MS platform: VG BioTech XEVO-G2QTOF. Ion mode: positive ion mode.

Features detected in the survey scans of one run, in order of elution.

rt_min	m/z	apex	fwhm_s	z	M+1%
1.01	382.089	5.3e2	1	-	-
1.01	513.964	4.6e2	1	-	-
1.01	144.011	4.0e2	3	-	-
1.01	174.077	8.2e2	3	-	-
1.01	783.100	5.1e2	1	-	-
1.01	348.077	4.2e2	1	-	-
1.02	745.144	7.9e2	2	1	50
1.02	128.072	7.4e2	2	-	-
1.02	181.049	4.9e2	2	-	-
1.02	291.068	4.5e2	1	-	-
1.02	268.106	4.3e2	2	-	-
1.02	173.143	4.2e2	1	-	-
1.02	183.068	3.4e2	1	-	-
1.02	299.121	7.7e2	2	-	-
1.02	72.081	7.4e2	4	-	-
1.02	313.147	5.7e2	1	-	-
1.02	398.047	5.3e2	1	-	-
1.02	265.113	4.8e2	1	-	-
1.03	745.132	6.1e2	1	-	-
1.03	398.055	3.8e2	2	-	-
1.03	281.108	5.8e2	1	-	-
1.03	397.055	4.7e2	1	-	-
1.03	245.057	4.5e2	1	-	-
1.03	290.086	4.2e2	2	-	-
1.03	513.977	3.9e2	1	-	-
1.03	332.140	9.1e2	2	-	-
1.03	258.109	3.6e2	1	-	-
1.03	128.051	3.4e2	0	-	-
1.04	346.060	6.0e2	1	-	-
1.04	127.037	5.9e2	1	-	-
1.04	119.090	3.7e2	1	-	-
1.04	281.113	5.1e2	1	-	-
1.04	141.960	4.1e2	3	-	-
1.04	234.063	3.9e2	1	-	-
1.04	299.115	4.5e2	1	-	-
1.04	198.042	3.9e2	3	-	-
1.04	230.992	3.9e2	1	-	-
1.05	281.108	7.4e2	2	-	-
1.05	291.069	4.0e2	1	-	-
1.05	261.039	4.0e2	2	-	-
